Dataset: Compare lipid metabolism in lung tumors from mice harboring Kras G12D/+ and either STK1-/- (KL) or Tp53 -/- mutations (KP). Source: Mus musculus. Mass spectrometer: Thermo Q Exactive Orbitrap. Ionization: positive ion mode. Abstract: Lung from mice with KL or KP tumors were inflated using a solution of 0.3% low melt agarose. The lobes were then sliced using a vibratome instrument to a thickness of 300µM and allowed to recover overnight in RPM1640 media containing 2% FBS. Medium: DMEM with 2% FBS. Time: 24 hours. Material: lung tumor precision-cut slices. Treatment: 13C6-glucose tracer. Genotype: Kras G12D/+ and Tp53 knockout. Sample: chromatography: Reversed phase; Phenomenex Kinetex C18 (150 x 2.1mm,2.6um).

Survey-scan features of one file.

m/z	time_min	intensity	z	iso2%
560.311	7.58	7.5e5	1	-
544.337	7.58	7.9e6	1	6
547.347	7.58	3.0e6	1	7
340.321	7.58	1.2e6	1	-
476.373	7.59	9.2e5	1	-
515.387	7.60	6.3e6	1	5
414.358	7.60	5.8e6	1	4
638.439	7.60	1.6e6	1	8
417.336	7.61	1.6e6	1	-
457.329	7.62	8.0e5	1	-
399.326	7.63	8.0e5	1	-
379.238	7.64	9.6e5	1	-
344.262	7.65	2.5e6	-	-
716.552	7.65	8.2e5	1	8
348.289	7.66	2.0e6	1	-
438.379	7.67	1.6e6	1	-
502.290	7.68	3.5e6	1	5
653.449	7.68	2.7e6	1	11
483.318	7.68	2.6e6	1	6
353.245	7.68	2.2e6	1	-
688.499	7.68	1.8e6	1	9
510.355	7.68	1.7e6	1	4
693.455	7.68	1.7e6	-	-
452.373	7.69	6.0e6	1	29
532.337	7.69	7.4e5	1	-
704.447	7.70	5.4e6	1	9
425.287	7.70	5.0e6	1	3
403.305	7.70	3.4e6	1	-
707.457	7.70	1.3e6	1	10
355.252	7.70	7.5e5	-	-
473.340	7.71	2.6e6	1	5
602.371	7.72	2.9e6	1	5
620.381	7.72	1.2e6	1	6
672.525	7.72	1.2e6	1	8
672.421	7.72	1.1e6	1	11
365.277	7.72	7.5e5	1	-
642.363	7.72	1.0e6	1	-
301.211	7.74	2.3e6	-	-
354.260	7.74	1.2e6	1	13
351.250	7.75	3.6e6	1	3
317.247	7.75	1.1e6	1	-
580.397	7.75	7.5e5	-	-
329.268	7.76	2.4e6	1	-
269.247	7.76	9.9e5	1	-
311.258	7.76	8.4e5	1	-
572.371	7.77	1.3e6	1	13
394.352	7.78	9.5e5	1	-
545.361	7.79	2.4e6	1	5
377.326	7.79	8.0e5	1	-
628.499	7.79	1.7e6	1	6
518.300	7.81	1.0e6	1	7
389.268	7.81	8.6e5	1	-
504.342	7.82	6.2e6	1	4
514.380	7.82	1.8e6	-	-
532.337	7.82	1.1e6	1	-
510.355	7.83	5.5e6	1	5
513.365	7.83	1.5e6	1	-
485.370	7.83	1.4e6	1	6
554.347	7.86	1.1e6	1	-
530.324	7.86	2.4e6	1	-
532.365	7.86	2.2e6	1	5
514.355	7.86	2.2e6	1	-
360.352	7.86	8.5e5	1	-
327.232	7.87	1.2e6	1	-
280.263	7.88	2.3e6	1	-
439.355	7.88	1.1e6	1	-
584.473	7.89	1.9e6	1	6
548.371	7.90	2.3e6	1	13
551.381	7.90	1.2e6	1	19
333.300	7.91	1.0e6	1	-
441.307	7.93	1.7e6	1	-
468.308	7.93	1.4e6	1	-
495.321	7.93	1.2e6	1	-
443.323	7.93	1.4e6	1	-
460.280	7.94	8.2e6	1	3
462.295	7.94	1.3e6	1	-
466.389	7.94	1.3e6	1	9
355.283	7.94	9.8e5	1	-
263.237	7.94	9.2e5	1	-
476.253	7.94	8.4e5	-	-
343.295	7.95	1.7e6	-	-
379.284	7.95	1.3e6	1	-
305.247	7.97	8.6e5	1	-
540.447	7.98	1.9e6	1	5
327.227	7.99	1.4e6	-	-
506.361	8.00	1.1e6	1	-
620.410	8.01	2.3e6	1	3
774.594	8.05	7.3e5	1	11
508.376	8.06	1.6e6	1	5
546.353	8.08	2.3e6	1	6
527.380	8.10	4.0e6	1	9
669.330	8.12	4.8e6	1	7
686.357	8.12	3.8e6	1	7
581.242	8.12	1.2e6	1	7
1273.602	8.12	1.1e6	1	32
1291.131	8.12	8.3e5	1	-
697.360	8.13	5.8e6	1	7
1290.629	8.13	4.7e6	1	27
972.480	8.13	2.1e6	2	-
1295.585	8.13	1.6e6	1	24
656.808	8.13	1.3e6	2	-
730.566	8.13	1.3e6	1	12
974.958	8.13	9.9e5	2	-
696.353	8.14	4.9e6	-	-
675.260	8.14	1.9e6	1	6
678.470	8.17	9.7e5	1	-
504.306	8.19	1.5e6	1	4
622.408	8.20	1.5e6	1	10
686.542	8.21	1.5e6	1	8
580.361	8.28	7.8e5	1	9
642.515	8.30	1.8e6	1	8
549.363	8.32	5.5e6	1	8
562.327	8.32	1.9e6	1	7
1047.735	8.32	1.1e6	1	21
598.489	8.39	2.0e6	1	6
703.538	8.40	1.1e6	1	12
963.641	8.41	6.1e6	1	16
504.306	8.41	5.2e6	1	6
985.624	8.41	1.9e6	1	20
966.651	8.41	1.2e6	1	18
680.450	8.41	2.0e6	1	8
523.325	8.43	2.1e6	1	5
669.332	8.44	3.7e6	1	8
554.463	8.48	1.9e6	1	6
550.388	8.49	1.1e6	1	12
563.552	8.51	7.5e5	1	7
543.419	8.57	2.5e6	1	5
510.438	8.59	1.2e6	1	5
678.471	8.60	1.3e6	1	13
508.377	8.79	4.8e6	1	4
565.400	8.79	4.3e6	1	5
530.359	8.79	1.2e6	1	4
542.413	8.80	8.0e5	-	-
538.387	8.81	1.3e6	1	7
508.412	8.81	8.2e5	1	-
510.392	8.82	2.4e6	1	5
501.372	8.88	2.5e6	1	6
523.353	8.89	1.2e6	1	4
654.332	8.94	9.2e5	1	9
637.306	8.94	7.2e5	1	7
793.628	8.97	3.7e6	1	13
655.585	9.14	2.8e6	1	10
755.560	9.19	1.4e6	1	12
760.515	9.19	1.3e6	1	12
738.533	9.19	8.4e5	1	10
552.402	9.27	1.6e6	1	8
790.559	9.30	1.8e6	1	13
657.235	9.39	1.0e6	1	6
598.431	9.41	9.7e5	1	7
619.614	9.44	1.1e6	1	10
788.544	9.51	1.3e6	1	-
508.436	9.53	2.4e6	1	26
925.520	9.61	9.5e5	1	-
925.725	9.69	1.2e6	-	-
622.444	9.70	1.0e6	1	11
926.728	9.72	8.5e5	-	-
803.543	9.83	2.2e6	1	16
606.476	9.84	2.4e6	1	6
788.544	9.90	7.4e5	1	-
854.939	10.03	7.9e5	2	-
512.197	10.04	3.2e6	1	4
832.958	10.04	2.4e6	2	-
1153.720	10.04	1.6e6	1	22
1686.892	10.04	8.8e5	1	45
860.313	10.05	1.2e6	1	11
749.542	10.06	9.0e5	-	-
759.929	10.08	1.6e6	2	-
510.451	10.10	4.3e6	1	24
1518.852	10.10	1.0e6	1	40
657.234	10.11	5.5e6	1	6
862.624	10.11	3.3e6	1	17
1065.704	10.11	1.1e6	1	20
874.665	10.11	7.3e5	1	12
1540.834	10.12	1.4e6	1	38
580.433	10.12	1.9e6	1	10
900.713	10.15	8.4e5	-	-
521.456	10.16	1.7e6	1	-
697.511	10.16	1.6e6	1	13
694.501	10.17	1.6e6	1	16
777.574	10.17	7.8e5	1	-
538.386	10.19	8.6e5	1	-
849.693	10.19	1.8e6	-	-
749.543	10.19	1.7e6	1	8
899.709	10.19	1.4e6	-	-
522.472	10.20	4.2e6	1	5
772.548	10.21	2.3e6	-	-
571.471	10.21	8.3e5	1	16
825.694	10.21	8.3e5	-	-
606.449	10.22	3.2e6	1	11
973.725	10.22	9.7e5	-	-
1169.715	10.23	1.3e6	1	21
609.459	10.23	9.9e5	1	-
746.532	10.24	1.5e6	1	-
774.564	10.24	1.2e6	1	-
646.540	10.25	2.0e6	1	8
651.495	10.25	2.0e6	1	9
1153.719	10.25	1.1e6	1	27
1156.738	10.26	1.1e6	1	23
564.401	10.27	8.6e5	1	-
741.467	10.32	9.1e5	1	-
